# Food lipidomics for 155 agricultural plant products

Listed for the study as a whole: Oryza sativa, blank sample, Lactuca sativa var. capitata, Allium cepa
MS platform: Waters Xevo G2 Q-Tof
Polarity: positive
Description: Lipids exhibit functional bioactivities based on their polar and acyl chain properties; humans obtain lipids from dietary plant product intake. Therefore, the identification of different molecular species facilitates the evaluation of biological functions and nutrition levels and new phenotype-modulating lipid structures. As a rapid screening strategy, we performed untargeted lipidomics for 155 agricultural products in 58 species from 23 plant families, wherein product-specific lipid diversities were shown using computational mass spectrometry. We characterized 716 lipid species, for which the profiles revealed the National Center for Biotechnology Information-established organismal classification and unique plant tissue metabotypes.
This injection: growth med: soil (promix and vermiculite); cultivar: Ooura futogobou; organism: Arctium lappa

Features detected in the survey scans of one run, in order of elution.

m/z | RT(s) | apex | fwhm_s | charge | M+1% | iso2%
827.5563 | 166 | 3.5e2 | 5 | - | - | -
805.5483 | 167 | 5.6e2 | 7 | - | - | -
804.5578 | 167 | 5.4e2 | 6 | - | - | -
820.5323 | 167 | 3.9e2 | 7 | - | - | -
479.3617 | 168 | 1.1e3 | 4 | - | - | -
764.4926 | 168 | 1.0e3 | 5 | - | - | -
601.2520 | 168 | 5.6e2 | 10 | - | - | -
363.2590 | 168 | 2.8e2 | 6 | - | - | -
188.9589 | 169 | 7.0e2 | 5 | - | - | -
179.0677 | 169 | 4.4e2 | 10 | - | - | -
826.5658 | 170 | 4.6e2 | 8 | - | - | -
228.1963 | 170 | 1.2e3 | 2 | - | - | -
419.7808 | 170 | 3.8e2 | 6 | - | - | -
788.5040 | 171 | 1.2e3 | 4 | - | - | -
521.3548 | 171 | 3.0e2 | 7 | - | - | -
1072.8703 | 172 | 8.2e2 | 6 | - | - | -
601.4968 | 172 | 4.5e2 | 9 | - | - | -
712.4915 | 172 | 3.3e2 | 10 | - | - | -
184.0699 | 172 | 3.1e2 | 8 | - | - | -
567.4120 | 172 | 1.4e3 | 5 | - | - | -
520.3522 | 172 | 1.0e3 | 5 | 1 | 35 | -
822.5825 | 172 | 1.0e3 | 9 | - | - | -
509.3604 | 172 | 4.5e2 | 7 | - | - | -
299.2018 | 172 | 3.9e2 | 7 | - | - | -
181.1225 | 173 | 1.2e3 | 6 | - | - | -
221.1564 | 173 | 8.6e2 | 11 | - | - | -
988.6016 | 173 | 3.3e2 | 5 | - | - | -
618.4263 | 173 | 2.9e2 | 9 | - | - | -
848.5563 | 174 | 5.0e2 | 18 | - | - | -
310.3102 | 175 | 1.3e3 | 7 | - | - | -
830.5158 | 175 | 9.4e2 | 8 | - | - | -
571.4610 | 175 | 3.6e2 | 4 | - | - | -
207.1547 | 175 | 3.6e2 | 7 | - | - | -
755.5190 | 176 | 6.1e2 | 6 | - | - | -
866.5816 | 176 | 5.3e2 | 8 | - | - | -
359.3171 | 177 | 1.4e3 | 4 | - | - | -
849.5790 | 177 | 1.1e3 | 10 | - | - | -
777.4853 | 177 | 5.6e2 | 6 | - | - | -
614.4720 | 177 | 4.5e2 | 7 | - | - | -
850.5304 | 177 | 4.3e2 | 8 | - | - | -
865.5852 | 177 | 4.2e2 | 4 | - | - | -
659.4929 | 177 | 3.5e2 | 5 | - | - | -
797.5608 | 177 | 3.0e2 | 9 | - | - | -
820.5631 | 179 | 5.8e2 | 6 | - | - | -
797.5306 | 179 | 3.7e2 | 8 | - | - | -
593.4547 | 179 | 3.2e2 | 6 | - | - | -
866.6043 | 179 | 3.0e2 | 10 | - | - | -
812.5320 | 180 | 1.3e3 | 8 | - | - | -
798.5407 | 180 | 3.4e2 | 7 | - | - | -
828.5590 | 180 | 3.1e2 | 7 | - | - | -
834.5454 | 180 | 2.8e2 | 7 | - | - | -
713.4910 | 180 | 4.0e2 | 4 | - | - | -
341.2882 | 180 | 3.5e2 | 3 | - | - | -
410.7769 | 180 | 2.9e2 | 5 | - | - | -
774.5394 | 181 | 6.6e2 | 5 | - | - | -
690.5108 | 181 | 5.2e2 | 8 | - | - | -
780.5447 | 181 | 3.0e2 | 8 | - | - | -
229.1245 | 181 | 2.8e2 | 5 | - | - | -
782.5554 | 182 | 6.1e2 | 4 | - | - | -
181.0803 | 182 | 3.0e2 | 7 | - | - | -
825.5764 | 182 | 7.8e2 | 4 | - | - | -
840.5341 | 183 | 9.1e2 | 5 | - | - | -
491.3555 | 183 | 8.3e2 | 4 | - | - | -
420.7800 | 183 | 7.8e2 | 7 | - | - | -
493.3607 | 183 | 6.2e2 | 4 | - | - | -
617.4235 | 183 | 5.8e2 | 9 | 1 | 58 | -
434.3007 | 183 | 3.7e2 | 4 | - | - | -
691.4735 | 183 | 3.5e2 | 13 | - | - | -
715.5062 | 184 | 4.7e2 | 34 | - | - | -
414.2798 | 185 | 5.9e2 | 7 | - | - | -
443.3058 | 185 | 5.6e2 | 5 | - | - | -
413.2702 | 185 | 5.3e2 | 7 | - | - | -
421.7736 | 186 | 1.2e3 | 7 | - | - | -
451.3611 | 186 | 9.7e2 | 8 | - | - | -
788.5362 | 188 | 9.9e2 | 7 | - | - | -
412.2791 | 188 | 7.8e2 | 6 | - | - | -
424.7852 | 188 | 6.3e2 | 7 | - | - | -
690.4933 | 188 | 5.5e2 | 7 | - | - | -
191.0651 | 188 | 4.8e2 | 7 | - | - | -
520.3559 | 188 | 4.0e2 | 8 | - | - | -
573.4850 | 188 | 3.2e2 | 7 | - | - | -
823.5693 | 189 | 9.9e2 | 14 | - | - | -
411.7945 | 189 | 6.0e2 | 7 | - | - | -
836.5519 | 189 | 5.4e2 | 7 | - | - | -
789.5515 | 189 | 5.0e2 | 10 | - | - | -
770.5323 | 189 | 4.9e2 | 5 | - | - | -
712.4778 | 189 | 3.6e2 | 20 | - | - | -
848.5715 | 190 | 1.2e3 | 8 | - | - | -
629.4771 | 190 | 8.5e2 | 6 | - | - | -
754.4951 | 190 | 6.5e2 | 6 | - | - | -
170.1339 | 190 | 5.4e2 | 10 | - | - | -
820.5303 | 190 | 5.1e2 | 6 | - | - | -
463.3819 | 190 | 5.1e2 | 6 | - | - | -
184.0763 | 190 | 3.4e2 | 10 | - | - | -
338.2571 | 191 | 9.1e2 | 7 | - | - | -
812.5523 | 191 | 8.1e2 | 13 | - | - | -
756.5092 | 191 | 4.7e2 | 8 | 1 | 77 | -
825.5366 | 191 | 4.4e2 | 7 | - | - | -
754.5274 | 191 | 3.0e2 | 11 | - | - | -
849.5829 | 192 | 1.3e3 | 7 | - | - | -
149.9323 | 192 | 9.0e2 | 26 | - | - | -
714.5003 | 192 | 8.4e2 | 15 | - | - | -
147.9324 | 192 | 8.0e2 | 51 | - | - | -
482.3801 | 192 | 7.9e2 | 6 | 1 | 49 | -
755.5186 | 192 | 5.6e2 | 11 | - | - | -
334.2689 | 192 | 4.9e2 | 8 | - | - | -
802.5471 | 192 | 4.2e2 | 5 | - | - | -
884.5956 | 192 | 4.1e2 | 6 | - | - | -
603.4398 | 192 | 3.5e2 | 8 | - | - | -
331.2740 | 194 | 1.0e3 | 5 | - | - | -
465.3556 | 194 | 9.8e2 | 7 | - | - | -
945.4025 | 194 | 7.5e2 | 4 | - | - | -
422.8065 | 194 | 7.4e2 | 6 | - | - | -
430.8012 | 194 | 7.2e2 | 7 | - | - | -
410.2799 | 194 | 6.5e2 | 5 | 2 | 73 | -
861.4776 | 194 | 5.8e2 | 7 | - | - | -
401.7823 | 195 | 1.2e3 | 4 | - | - | -
782.5386 | 195 | 8.9e2 | 6 | - | - | -
429.3701 | 195 | 7.7e2 | 3 | - | - | -
188.9578 | 195 | 6.1e2 | 7 | - | - | -
852.5868 | 195 | 5.7e2 | 16 | - | - | -
844.5376 | 195 | 5.0e2 | 8 | - | - | -
142.0260 | 195 | 3.8e2 | 10 | - | - | -
229.1173 | 195 | 3.2e2 | 10 | - | - | -
804.5208 | 196 | 7.2e2 | 3 | - | - | -
423.2957 | 196 | 3.9e2 | 4 | - | - | -
758.5437 | 196 | 3.3e2 | 6 | - | - | -
840.5362 | 196 | 1.3e3 | 6 | - | - | -
776.5582 | 196 | 5.1e2 | 7 | - | - | -
845.5150 | 196 | 4.5e2 | 6 | - | - | -
118.0876 | 196 | 3.6e2 | 14 | - | - | -
796.5547 | 197 | 1.2e3 | 2 | - | - | -
775.5744 | 197 | 6.5e2 | 6 | - | - | -
926.5613 | 197 | 5.7e2 | 6 | - | - | -
841.5637 | 197 | 5.4e2 | 3 | - | - | -
830.5767 | 197 | 4.2e2 | 8 | - | - | -
817.5553 | 197 | 8.7e2 | 4 | - | - | -
597.4135 | 197 | 7.5e2 | 2 | - | - | -
629.4656 | 197 | 4.5e2 | 3 | - | - | -
758.5789 | 197 | 4.3e2 | 4 | - | - | -
421.7880 | 197 | 3.8e2 | 2 | - | - | -
721.4990 | 197 | 3.0e2 | 5 | - | - | -
777.5541 | 198 | 9.6e2 | 4 | - | - | -
714.5091 | 198 | 9.2e2 | 13 | - | - | -
255.2102 | 198 | 5.9e2 | 3 | - | - | -
793.5477 | 198 | 4.8e2 | 13 | - | - | -
777.5188 | 198 | 6.6e2 | 3 | - | - | -
412.8035 | 198 | 3.9e2 | 3 | - | - | -
389.1298 | 198 | 7.1e2 | 2 | - | - | -
690.5164 | 198 | 5.8e2 | 10 | - | - | -
830.5965 | 198 | 4.7e2 | 4 | - | - | -
797.5742 | 198 | 4.5e2 | 4 | - | - | -
335.2552 | 198 | 4.3e2 | 3 | - | - | -
780.5001 | 198 | 2.8e2 | 3 | - | - | -
760.4808 | 198 | 9.8e2 | 2 | - | - | -
827.5794 | 198 | 8.2e2 | 5 | - | - | -
800.5739 | 198 | 7.8e2 | 6 | 1 | 55 | -
337.2714 | 198 | 7.1e2 | 2 | - | - | -
690.5020 | 198 | 6.4e2 | 19 | - | - | -
147.9375 | 198 | 6.1e2 | 9 | - | - | -
782.5655 | 198 | 5.3e2 | 6 | - | - | -
844.4126 | 198 | 4.8e2 | 2 | - | - | -
846.4106 | 198 | 4.3e2 | 4 | - | - | -
811.5659 | 199 | 1.3e3 | 8 | - | - | -
426.3009 | 199 | 1.1e3 | 10 | - | - | -
631.4940 | 199 | 3.4e2 | 3 | - | - | -
826.5707 | 199 | 8.9e2 | 3 | - | - | -
822.5775 | 199 | 6.3e2 | 2 | - | - | -
825.5873 | 199 | 4.8e2 | 3 | - | - | -
768.4934 | 199 | 3.7e2 | 3 | - | - | -
775.5670 | 200 | 9.3e2 | 7 | - | - | -
279.1641 | 200 | 6.1e2 | 7 | - | - | -
692.4906 | 200 | 5.8e2 | 2 | - | - | -
688.4938 | 200 | 4.4e2 | 5 | - | - | -
712.4735 | 200 | 4.2e2 | 3 | - | - | -
701.4618 | 200 | 3.6e2 | 3 | - | - | -
512.4309 | 200 | 1.1e3 | 3 | - | - | -
785.5603 | 200 | 7.7e2 | 3 | - | - | -
304.2629 | 200 | 4.8e2 | 4 | - | - | -
778.5518 | 200 | 4.8e2 | 6 | - | - | -
785.4969 | 200 | 3.5e2 | 5 | - | - | -
411.2773 | 200 | 3.0e2 | 3 | - | - | -
170.1356 | 200 | 2.9e2 | 9 | - | - | -
412.2817 | 201 | 1.4e3 | 7 | 2 | 56 | -
819.5641 | 201 | 1.1e3 | 4 | - | - | -
816.5673 | 201 | 1.0e3 | 9 | - | - | -
583.4257 | 201 | 8.4e2 | 8 | - | - | -
188.9581 | 201 | 7.6e2 | 11 | - | - | -
207.1622 | 201 | 3.1e2 | 6 | - | - | -
167.0328 | 202 | 5.1e2 | 8 | - | - | -
756.5550 | 202 | 4.3e2 | 8 | - | - | -
190.9590 | 203 | 6.1e2 | 8 | - | - | -
712.4859 | 203 | 6.1e2 | 11 | - | - | -
786.5500 | 203 | 6.0e2 | 6 | - | - | -
970.5871 | 203 | 3.6e2 | 8 | - | - | -
421.7785 | 203 | 3.5e2 | 6 | - | - | -
338.2787 | 207 | 8.0e2 | 13 | - | - | -
170.1277 | 207 | 5.9e2 | 16 | - | - | -
601.4042 | 207 | 5.6e2 | 14 | - | - | -
787.5377 | 209 | 1.2e3 | 10 | - | - | -
